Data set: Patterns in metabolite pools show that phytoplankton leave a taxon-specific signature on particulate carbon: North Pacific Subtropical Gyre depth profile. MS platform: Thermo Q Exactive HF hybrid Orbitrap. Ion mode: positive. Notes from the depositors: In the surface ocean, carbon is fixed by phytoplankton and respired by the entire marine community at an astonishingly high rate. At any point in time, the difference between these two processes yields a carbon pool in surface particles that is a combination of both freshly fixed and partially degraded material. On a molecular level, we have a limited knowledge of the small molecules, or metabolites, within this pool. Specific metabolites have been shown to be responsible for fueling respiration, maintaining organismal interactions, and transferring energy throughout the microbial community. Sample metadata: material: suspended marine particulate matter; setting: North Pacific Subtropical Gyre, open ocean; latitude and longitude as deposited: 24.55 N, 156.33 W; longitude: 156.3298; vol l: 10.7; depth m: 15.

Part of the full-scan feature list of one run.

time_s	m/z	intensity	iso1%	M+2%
208	366.203	1.2e5	-	-
208	330.239	6.8e4	-	-
208	373.245	7.6e4	-	-
208	158.003	6.5e4	-	-
209	150.103	2.0e5	-	-
209	154.134	9.7e4	-	-
209	142.061	9.5e4	-	-
209	115.051	5.8e5	-	-
209	183.989	7.9e4	-	-
210	130.098	2.8e5	-	-
210	154.098	1.5e5	-	-
210	169.108	8.8e4	-	-
210	114.103	8.3e4	-	-
210	214.115	5.7e4	-	-
210	115.087	3.6e5	-	-
210	167.129	3.3e5	-	-
210	138.103	2.5e5	-	-
210	333.550	1.1e5	60	-
210	141.114	1.0e5	-	-
210	332.218	1.3e5	-	-
210	142.134	5.2e4	-	-
211	141.047	4.8e5	-	-
211	145.050	4.7e5	-	-
211	111.044	3.3e5	-	-
211	115.039	2.3e5	-	-
211	129.055	1.8e5	-	-
211	216.095	1.4e5	-	-
211	137.065	8.4e4	-	-
211	171.102	6.0e4	-	-
211	154.061	5.6e4	-	-
211	154.086	5.5e4	-	-
211	178.109	5.4e4	-	-
211	167.093	5.8e4	-	-
212	109.029	4.2e5	-	-
212	297.127	1.2e5	-	-
213	331.136	7.8e4	-	-
213	326.181	6.7e4	-	-
213	359.229	5.2e4	-	-
213	418.553	9.0e4	-	-
213	151.098	6.6e4	-	-
214	163.098	9.5e4	-	-
214	302.208	1.1e5	-	-
214	336.192	7.5e4	-	-
214	200.972	6.3e4	-	-
214	251.185	5.9e4	-	-
214	171.102	5.1e4	-	-
215	122.072	3.9e5	-	-
215	181.108	1.4e5	-	-
215	112.095	1.0e5	-	-
216	186.956	1.3e5	-	-
216	346.234	5.9e4	-	-
216	141.077	5.6e4	-	-
216	273.167	5.4e4	-	-
216	279.170	7.2e4	-	-
217	316.223	1.5e5	-	-
217	382.197	5.4e4	-	-
218	415.254	5.5e4	-	-
218	432.281	1.3e5	-	-
219	128.082	2.7e5	-	-
219	141.047	2.1e5	-	-
220	204.196	2.8e5	11	-
220	136.062	7.5e5	-	-
220	231.116	5.0e5	-	-
220	273.116	1.3e5	-	-
220	211.097	6.2e4	-	-
220	171.102	5.3e4	-	-
221	206.045	8.4e4	-	-
221	180.574	6.0e4	-	-
222	241.105	5.9e4	-	-
222	145.050	2.3e5	-	-
222	115.039	1.3e5	-	-
222	129.055	1.2e5	-	-
222	152.039	9.7e4	-	-
222	110.009	6.6e4	-	-
223	114.559	1.6e5	-	-
223	182.033	1.2e5	-	-
223	95.044	4.5e5	-	-
223	94.546	3.8e5	-	-
223	94.547	2.3e5	-	-
223	165.068	1.7e5	-	-
223	142.052	7.5e4	-	-
223	180.575	6.8e4	-	-
223	416.249	4.0e5	17	-
223	421.205	3.2e5	20	-
223	399.223	1.7e5	16	-
223	444.281	1.5e5	-	-
223	285.205	6.2e4	-	-
223	184.030	5.9e4	-	-
225	239.089	2.4e5	12	-
225	234.134	7.9e4	-	-
225	353.552	5.9e4	-	-
225	375.163	5.2e5	16	-
225	279.171	4.8e5	17	-
225	370.208	4.6e5	15	-
225	217.107	3.3e5	13	-
225	363.534	2.1e5	39	-
225	335.170	1.9e5	15	-
225	262.165	8.4e4	-	-
225	173.081	7.2e4	-	-
225	398.239	2.9e5	16	-
225	368.866	7.0e4	67	-
225	260.186	6.6e4	-	-
226	353.217	8.2e4	-	-
226	164.921	5.5e4	-	-
228	111.021	3.7e5	-	-
229	344.527	6.6e4	71	-
230	492.778	7.6e4	51	-
230	366.203	6.2e4	-	-
230	430.229	5.5e4	-	-
230	435.184	5.2e4	-	-
231	123.056	6.5e5	-	-
231	141.047	5.9e5	15	-
231	99.045	5.0e5	-	-
231	231.116	3.8e5	-	-
231	113.024	3.2e5	-	-
231	126.055	2.1e5	-	-
231	343.137	1.0e5	-	-
231	366.212	7.4e4	-	-
231	171.102	6.5e4	-	-
231	153.055	6.2e4	-	-
231	154.086	5.6e4	-	-
231	338.181	5.4e4	-	-
231	324.181	1.2e5	29	-
232	375.163	2.2e5	15	-
232	335.170	1.2e5	-	-
232	370.208	2.3e5	-	-
232	398.239	1.3e5	-	-
232	329.150	2.0e5	19	-
232	589.284	7.4e4	-	-
233	231.123	7.7e4	-	-
233	200.991	5.5e4	-	-
234	158.961	4.1e5	-	-
234	170.118	7.0e4	-	-
235	188.128	6.0e4	-	-
235	98.985	1.0e5	-	-
235	142.123	6.9e4	-	-
235	152.017	7.8e4	-	-
236	146.060	2.1e5	-	-
236	544.957	1.7e5	88	-
236	183.078	1.6e5	-	-
236	316.223	7.3e4	-	-
236	172.133	7.2e4	-	-
236	216.096	1.2e5	-	-
237	94.546	1.7e5	-	-
237	521.786	5.6e4	-	-
238	94.546	1.7e5	-	-
238	322.186	6.3e4	-	-
239	350.218	3.2e5	17	-
239	287.149	2.1e5	16	-
239	327.142	9.0e4	-	-
239	111.044	6.3e5	-	-
239	145.050	4.2e5	-	-
239	231.116	4.1e5	-	-
239	109.029	3.3e5	-	-
239	115.039	2.5e5	-	-
239	129.055	2.3e5	-	-
239	143.034	1.2e5	-	-
239	162.055	7.1e4	-	-
241	320.171	2.9e5	16	-
241	342.153	1.8e5	16	-
243	329.150	1.5e5	19	-
244	260.001	5.2e4	-	-
244	231.116	3.0e5	-	-
244	120.081	5.5e4	-	-
245	304.166	1.1e5	-	-
245	141.047	4.5e5	-	-
245	126.055	1.6e5	-	-
245	141.055	1.4e5	-	-
245	186.076	6.2e4	-	-
245	97.029	5.6e4	-	-
246	287.149	1.4e5	-	-
246	153.055	5.6e4	-	-
246	327.142	5.5e4	-	-
246	350.218	2.0e5	-	-
246	115.039	8.1e5	-	-
246	99.045	5.4e5	-	-
246	113.024	2.7e5	-	-
246	110.072	1.7e5	-	-
247	328.721	9.1e4	38	-
248	476.307	6.0e4	-	-
248	366.213	5.9e4	-	-
249	279.171	5.4e5	16	-
249	343.137	1.2e5	-	-
249	349.171	9.5e4	28	-
249	423.224	5.3e4	-	-
250	416.721	1.1e5	36	-
251	111.021	3.9e5	-	-
251	461.566	8.9e4	65	-
252	320.723	2.1e5	32	-
253	146.980	1.7e5	-	-
253	144.982	3.9e5	-	-
253	394.234	6.3e4	-	-
254	252.080	1.9e5	-	-
254	405.135	1.8e5	-	-
254	384.162	1.4e5	-	-
254	382.150	1.4e5	-	-
254	417.159	5.3e4	-	-
255	377.146	1.5e5	-	-
255	299.168	9.6e4	-	-
255	465.231	6.0e5	22	-
255	443.249	5.8e5	19	-
255	488.307	5.2e5	22	-
255	241.102	6.4e4	-	-
255	94.546	1.3e5	-	-
256	388.210	5.8e4	-	-
258	141.047	3.1e5	13	-
258	145.050	2.5e5	-	-
258	153.055	9.2e4	-	-
258	109.029	8.3e4	-	-
260	94.546	1.1e5	-	-
260	145.050	2.6e5	-	-
260	111.044	2.4e5	-	-
260	109.029	1.5e5	-	-
260	115.039	1.1e5	-	-
260	129.055	8.6e4	-	-
260	141.047	3.4e5	-	-
260	216.096	7.4e4	-	-
260	398.239	5.5e4	-	-
261	370.208	2.3e5	15	-
261	474.255	8.2e4	29	-
261	375.163	6.7e4	-	-
261	371.132	6.3e4	-	-
261	394.208	5.7e4	-	-
261	341.526	5.4e4	-	-
261	479.211	5.1e4	-	-
262	428.213	1.4e5	26	-
262	433.169	1.2e5	-	-
263	111.044	4.3e5	-	-
263	145.050	3.2e5	-	-
263	141.047	2.6e5	-	-
263	109.029	2.0e5	-	-
263	115.039	1.5e5	-	-
263	129.055	1.1e5	-	-
263	456.245	5.3e4	-	-
263	496.223	1.6e5	49	-
264	390.912	5.7e4	72	-
265	143.040	1.7e5	-	-
265	344.255	7.0e4	-	-
265	447.184	9.9e4	-	-
266	442.229	5.3e4	-	-
266	407.229	5.1e4	-	-
266	280.195	7.3e4	-	-
266	260.128	3.7e5	17	-
266	111.044	3.0e5	-	-
266	145.050	2.5e5	-	-
266	109.029	1.9e5	-	-
266	115.039	1.4e5	-	-
266	129.055	1.0e5	-	-
266	123.046	6.6e4	-	-
266	143.034	6.1e4	-	-
267	111.021	3.4e5	-	-
267	94.547	9.7e4	-	-
268	348.156	1.4e5	19	-
270	280.176	5.1e4	-	-
270	394.220	6.6e4	-	-
271	606.314	6.1e4	-	-
272	111.021	3.3e5	-	-
272	456.163	1.3e5	20	-
272	422.239	9.4e4	22	-
272	359.170	8.4e4	22	-
272	252.665	6.1e4	-	-
274	143.034	6.4e4	-	-
275	156.991	1.9e5	-	-
275	614.822	5.8e4	69	-
275	394.234	5.4e4	-	-
275	99.045	5.5e5	5	-
275	111.021	3.4e5	-	-
275	382.207	1.1e5	20	-
275	200.568	5.7e4	-	-
275	380.218	5.5e4	-	-
276	145.050	2.9e5	-	-
276	111.044	2.0e5	-	-
276	231.116	1.9e5	-	-
276	180.054	1.6e5	-	-
276	303.144	1.4e5	-	-
276	115.039	1.3e5	-	-
276	129.055	1.3e5	-	-
276	109.029	1.1e5	-	-
276	364.197	8.5e4	-	-
276	126.055	8.0e4	-	-
276	359.110	6.5e4	-	-
276	141.047	2.8e5	11	-
276	396.223	1.3e5	41	-
276	401.179	1.3e5	-	-
276	424.254	6.7e4	-	-
276	361.186	6.2e4	-	-
277	359.208	9.7e4	25	-
278	111.021	3.4e5	-	-
278	368.228	5.2e4	-	-
278	340.197	1.7e5	17	-
278	345.152	1.3e5	19	-
278	366.203	8.3e4	35	-
279	447.246	1.9e5	38	-
281	336.192	1.0e5	20	-
281	344.255	7.6e4	-	-
282	234.093	1.9e5	23	-
282	313.183	5.1e4	-	-
282	488.271	2.1e5	24	-
282	467.179	8.2e4	-	-
282	371.156	5.4e4	-	-
282	471.244	5.1e4	-	-
282	403.730	1.6e5	35	-
283	111.044	1.5e5	-	-
283	493.226	8.5e4	-	-
283	390.249	8.1e4	-	-
285	111.021	3.4e5	-	-
285	439.249	1.2e5	41	-
285	364.223	6.9e4	-	-
285	197.117	2.6e5	11	-
285	350.208	8.6e4	18	-
285	216.096	6.8e4	-	-
285	313.126	6.7e4	-	-
285	336.202	5.2e4	-	-
286	485.723	9.6e4	54	-
286	364.233	5.1e4	-	-
287	111.044	4.2e5	-	-
287	145.050	4.0e5	-	-
287	141.047	3.3e5	9	-
287	109.029	2.8e5	-	-
287	115.039	2.7e5	-	-
287	129.055	2.3e5	-	-
287	126.055	9.4e4	-	-
287	143.034	6.9e4	-	-
287	389.857	2.5e5	60	-
288	111.021	3.4e5	-	-
288	123.046	6.1e4	-	-
289	434.912	8.4e4	74	-
289	134.071	5.2e4	-	-
290	127.039	7.5e5	-	-
290	115.039	9.6e4	-	-
290	215.090	1.2e5	-	-
291	442.229	2.7e5	17	-
291	447.184	1.9e5	20	-
291	470.260	9.6e4	23	-
291	407.192	7.5e4	-	-
291	295.178	3.6e5	26	-
291	94.546	9.2e4	-	-
291	336.192	7.3e4	-	-
291	255.156	6.0e4	-	-
291	332.705	5.8e4	-	-
291	303.176	5.3e4	-	-
291	111.021	3.4e5	-	-
292	123.046	6.7e4	-	-
292	485.238	8.9e4	56	-
292	143.034	7.0e4	-	-
292	260.222	1.6e5	12	-
293	111.044	2.2e5	-	-
293	109.029	1.5e5	-	-
293	145.050	1.4e5	-	-
293	129.055	1.2e5	-	-
293	115.039	1.1e5	-	-
293	126.055	6.6e4	-	-
293	135.097	2.2e5	-	-
293	134.090	1.9e5	-	-
295	180.094	2.5e5	-	-
295	136.103	2.5e5	9	-
295	306.081	1.8e5	-	-
295	442.229	1.2e5	-	-
295	265.055	8.8e4	-	-
295	216.095	6.3e4	-	-
295	171.568	6.7e5	-	-
295	182.108	5.0e5	9	-
295	151.055	3.3e5	14	-
295	172.072	6.6e4	-	-
295	172.070	6.4e4	-	-
296	133.084	2.9e5	-	-
296	317.075	1.3e5	-	-
296	318.182	1.2e5	18	-
296	277.056	6.8e4	-	-
296	134.090	5.7e5	-	-
296	152.098	5.5e4	-	-
296	171.065	5.4e4	-	-
296	180.096	2.7e5	-	-
297	111.021	3.1e5	-	-
297	151.092	7.6e5	7	-
297	127.039	6.7e5	-	-
297	141.047	1.7e5	-	-
297	145.050	1.4e5	-	-
297	129.055	6.8e4	-	-
298	366.203	1.0e5	20	-
298	344.255	5.9e4	-	-
298	95.050	7.5e5	-	-
298	111.021	3.2e5	-	-
298	150.085	1.3e5	-	-
298	336.192	1.1e5	22	-
298	123.097	6.3e4	-	-
300	313.155	3.3e5	19	-
300	352.714	6.9e4	49	-
300	350.208	5.7e4	-	-
300	396.223	1.0e5	-	-
300	401.179	7.9e4	-	-
300	424.255	6.3e4	-	-
300	177.055	5.6e4	-	-
301	515.271	5.0e5	25	5
301	368.161	1.2e5	19	-
301	391.227	1.0e5	41	-
301	277.112	8.1e4	32	-
301	537.253	7.4e5	24	4
301	560.329	4.8e5	23	6
302	264.492	1.1e5	59	-
